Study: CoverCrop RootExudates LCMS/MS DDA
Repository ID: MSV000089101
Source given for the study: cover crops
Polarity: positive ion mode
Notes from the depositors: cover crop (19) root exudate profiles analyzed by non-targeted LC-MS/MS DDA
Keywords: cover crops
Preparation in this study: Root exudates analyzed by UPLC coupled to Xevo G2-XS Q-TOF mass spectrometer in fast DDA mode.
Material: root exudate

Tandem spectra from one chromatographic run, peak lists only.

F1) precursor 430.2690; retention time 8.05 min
83.086/12,83.092/5,95.086/5,100.111/100,100.118/39,101.112/4,101.117/5,248.147/7,274.171/4,385.168/5

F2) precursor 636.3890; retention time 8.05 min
149.023/76,207.031/93,207.066/100,265.069/50,265.079/53,358.215/64,394.160/47,413.133/44,508.589/52,627.374/44

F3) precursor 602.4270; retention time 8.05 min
103.078/39,117.091/100,171.141/42,230.060/26,233.177/28,338.852/41,353.253/23,451.203/20,460.382/20,598.611/20

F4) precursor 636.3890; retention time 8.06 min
149.024/47,207.061/59,207.069/87,265.073/69,266.089/53,267.045/41,353.180/100,355.079/68,395.107/61,483.247/42

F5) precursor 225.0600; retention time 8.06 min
129.072/18,141.071/20,153.071/48,154.078/100,155.085/16,167.085/9,169.102/59,181.067/12,182.075/18,210.105/12

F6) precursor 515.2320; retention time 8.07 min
182.049/11,266.108/11,285.183/5,313.186/5,341.160/4,350.164/100,350.666/49,351.165/8,369.138/10,370.147/4

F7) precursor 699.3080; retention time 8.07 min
353.167/66,369.154/86,370.147/27,388.168/20,398.235/16,473.303/100,475.320/21,534.224/23,534.723/66,534.745/19

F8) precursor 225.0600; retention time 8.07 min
128.059/8,129.070/19,141.070/26,153.071/40,154.077/100,155.082/15,169.102/63,182.074/19,195.082/7,197.094/8

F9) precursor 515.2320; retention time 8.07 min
182.050/8,266.112/7,269.193/5,285.184/5,313.179/9,341.157/5,350.163/100,350.666/48,351.163/11,369.140/15

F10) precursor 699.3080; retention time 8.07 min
353.179/43,369.138/28,473.288/32,473.311/100,474.324/30,475.299/27,533.779/36,534.238/38,577.338/23,645.287/25

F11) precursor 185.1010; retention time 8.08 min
115.057/24,128.062/30,129.076/11,141.071/92,142.076/100,143.086/18,155.082/33,155.091/11,156.096/14,170.110/14

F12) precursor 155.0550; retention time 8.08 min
115.055/100,115.061/37,127.053/43,128.060/20,128.067/48,129.068/16,141.075/26,152.059/29,153.070/58,153.077/20

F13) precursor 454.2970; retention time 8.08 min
268.264/32,269.267/100,270.270/26,271.272/7,369.142/6

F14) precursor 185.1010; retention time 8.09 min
115.058/18,128.061/65,141.069/67,142.076/100,143.085/17,155.086/37,156.090/33,157.104/17,167.083/19,170.108/19

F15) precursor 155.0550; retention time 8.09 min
115.056/100,126.048/23,127.060/37,128.063/65,129.076/37,141.070/26,141.077/23,152.063/31,153.066/45,153.074/73

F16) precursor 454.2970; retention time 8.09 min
268.266/37,269.268/100,270.271/6,279.183/4,369.140/15,409.279/7,454.303/7

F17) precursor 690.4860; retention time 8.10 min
59.050/10,59.056/10,115.074/21,117.091/100,133.088/13,175.135/36,233.177/25,291.224/15,429.244/11,624.131/16

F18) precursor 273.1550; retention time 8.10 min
128.064/39,131.091/35,147.080/25,161.110/24,171.080/41,175.072/100,175.081/92,185.094/23,189.095/72,199.116/17

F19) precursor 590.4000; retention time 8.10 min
190.123/20,207.063/37,211.117/100,229.047/49,295.188/30,375.156/29,473.317/22,505.243/22,513.221/25,555.284/25

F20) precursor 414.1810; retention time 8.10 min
135.098/51,190.065/100,239.194/55,253.005/43,255.213/42,259.103/63,334.216/42,356.099/54,360.169/64,373.200/43

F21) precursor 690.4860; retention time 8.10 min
99.082/8,115.077/22,117.092/100,175.133/77,233.175/22,233.185/17,234.183/9,291.219/25,407.315/9,408.186/9

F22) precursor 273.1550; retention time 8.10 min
129.068/12,131.087/25,143.093/20,171.081/22,173.060/14,175.076/100,176.087/16,185.099/33,189.095/69,199.155/14

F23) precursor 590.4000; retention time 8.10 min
133.093/44,207.080/34,211.112/100,229.048/44,269.263/37,295.188/35,299.165/41,386.659/41,473.257/52,485.762/37

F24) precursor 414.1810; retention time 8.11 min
126.095/44,134.063/39,162.067/62,171.117/43,181.123/36,323.253/100,331.145/54,370.224/48,373.133/73,379.268/38

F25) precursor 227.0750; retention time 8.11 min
128.062/64,141.072/25,142.076/22,165.071/37,171.080/39,181.105/22,184.093/22,209.097/32,212.083/100,212.094/39

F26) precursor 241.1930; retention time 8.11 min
183.079/33,186.090/46,198.087/39,198.104/35,199.153/23,200.113/100,211.074/23,212.111/43,214.124/43,226.101/25

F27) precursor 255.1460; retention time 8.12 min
81.069/24,95.083/30,95.088/53,107.083/27,109.100/100,121.108/33,123.120/27,124.123/23,149.136/94,205.191/29

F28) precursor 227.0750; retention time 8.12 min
128.062/71,141.072/35,143.088/41,165.070/33,166.079/35,169.068/22,184.093/29,199.077/42,209.100/24,212.083/100

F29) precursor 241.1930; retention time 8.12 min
143.084/16,157.071/12,181.100/9,186.092/18,200.107/77,211.081/10,212.111/34,214.123/100,226.129/14,227.131/19

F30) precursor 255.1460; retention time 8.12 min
93.069/75,95.086/85,107.091/30,109.099/61,123.116/46,135.114/45,149.134/100,199.134/36,205.196/52,241.088/29

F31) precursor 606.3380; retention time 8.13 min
149.037/48,242.137/54,279.181/67,280.179/48,295.122/42,295.171/55,307.183/100,307.195/36,477.297/50,571.370/37

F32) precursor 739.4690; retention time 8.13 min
230.058/32,316.273/31,323.148/28,417.193/47,521.304/27,571.738/26,578.275/26,690.817/100,703.200/51,722.399/30

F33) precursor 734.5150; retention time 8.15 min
59.049/18,117.085/29,117.093/71,140.084/22,175.132/100,211.129/23,233.175/39,233.192/17,411.197/25,480.300/21

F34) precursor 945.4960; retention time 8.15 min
314.202/6,345.146/30,387.171/14,644.332/5,645.318/100,646.332/54,796.345/7,823.415/9,835.771/8,928.525/8

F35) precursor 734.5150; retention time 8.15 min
115.077/32,117.089/63,117.095/70,175.135/100,233.174/35,291.214/19,293.214/17,311.215/18,411.199/16,734.525/39

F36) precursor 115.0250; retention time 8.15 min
58.936/7,63.024/7,65.042/12,74.021/6,87.031/19,89.037/51,89.043/100,93.010/6

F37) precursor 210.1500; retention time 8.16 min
83.085/12,128.107/16,153.064/13,153.072/34,167.086/18,168.083/11,181.105/9,193.103/12,195.081/22,196.089/100

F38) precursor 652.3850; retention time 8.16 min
89.063/44,207.070/53,208.075/34,222.134/34,345.149/32,522.335/41,544.937/50,607.419/57,635.405/33,635.426/100

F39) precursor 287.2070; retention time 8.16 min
91.054/51,105.071/71,119.083/50,131.081/41,131.089/100,145.102/41,159.121/93,163.156/43,171.114/43,246.187/48

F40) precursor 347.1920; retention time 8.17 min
119.079/55,119.084/84,142.077/62,147.082/78,159.083/57,185.135/62,219.136/68,277.138/67,307.193/100,345.264/67

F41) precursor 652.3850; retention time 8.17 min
149.021/36,207.064/48,221.155/37,324.232/100,324.245/64,421.278/40,522.336/53,590.289/48,612.541/59,635.421/38

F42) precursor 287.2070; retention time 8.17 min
119.089/94,131.085/100,133.101/65,143.083/74,145.103/47,171.114/47,174.146/50,226.115/46,246.186/46,287.203/61

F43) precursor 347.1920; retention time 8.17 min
137.069/53,147.044/55,147.054/38,161.058/50,171.074/43,171.085/42,173.100/78,189.097/66,201.132/37,277.147/100

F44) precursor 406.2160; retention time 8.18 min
163.113/23,191.107/87,219.102/18,223.134/27,237.149/13,251.129/100,252.128/7,265.144/29,265.161/7,269.178/9

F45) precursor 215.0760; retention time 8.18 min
110.997/5,115.053/4,152.067/4,153.073/6,157.065/6,182.081/6,185.060/30,199.073/5,200.084/100,201.087/13

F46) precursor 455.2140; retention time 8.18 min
140.112/50,157.065/55,173.141/100,319.212/58,343.270/56,369.133/78,383.162/52,395.169/57,397.202/85,438.265/44

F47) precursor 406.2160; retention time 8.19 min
163.109/20,163.117/13,191.107/77,219.108/16,223.133/44,251.129/100,252.130/14,265.146/41,283.157/13,367.192/14

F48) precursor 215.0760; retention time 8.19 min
92.953/8,141.064/10,143.082/12,144.094/9,173.140/8,185.051/14,185.061/63,189.071/9,200.083/100,201.131/8

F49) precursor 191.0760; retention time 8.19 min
68.982/19,68.987/12,79.056/14,91.057/34,107.082/14,129.066/14,150.053/23,151.055/100,165.063/14,191.073/87

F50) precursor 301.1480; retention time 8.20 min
169.108/29,171.120/30,185.104/29,189.091/48,209.101/39,227.107/100,250.141/54,265.150/32,265.160/86,283.172/44

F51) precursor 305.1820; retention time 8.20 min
91.056/77,92.057/39,92.063/14,109.104/20,135.081/40,137.093/26,137.105/21,212.229/13,213.241/100,259.207/82

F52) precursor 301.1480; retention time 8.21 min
175.074/38,183.119/26,189.093/56,199.111/25,223.115/24,227.107/100,241.123/26,265.152/45,265.167/71,283.169/53

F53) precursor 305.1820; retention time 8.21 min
91.054/100,92.054/13,92.060/34,92.068/10,135.084/15,137.098/9,212.235/21,213.240/85,259.203/24,259.216/12

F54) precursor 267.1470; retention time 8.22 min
107.088/25,119.091/36,153.078/28,197.099/50,210.129/33,211.114/100,211.130/54,212.122/27,217.196/46,225.141/30

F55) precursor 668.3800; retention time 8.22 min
210.128/5,228.085/3,251.145/4,324.238/4,363.163/3,375.157/3,596.159/3,625.258/3,637.350/5,668.388/100

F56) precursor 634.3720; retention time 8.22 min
109.070/39,207.061/42,211.112/47,259.171/42,283.180/63,322.224/100,323.161/38,348.192/36,496.086/58,538.369/37

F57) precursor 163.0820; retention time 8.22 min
77.039/71,79.052/63,105.069/100,113.036/40,115.056/63,117.070/43,129.068/47,130.081/46,135.124/60,147.026/39

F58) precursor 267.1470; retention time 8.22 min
107.086/100,109.101/60,109.107/39,135.116/65,169.103/48,195.118/53,211.114/52,217.196/95,237.090/40,250.084/91

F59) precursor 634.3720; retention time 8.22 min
89.061/88,246.133/52,249.135/50,324.234/100,333.223/60,335.223/85,449.135/73,491.180/64,540.260/44,567.434/44

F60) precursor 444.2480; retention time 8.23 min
143.057/28,144.070/33,316.182/26,316.197/17,342.204/19,380.254/17,398.258/49,398.274/100,426.257/17,426.275/19
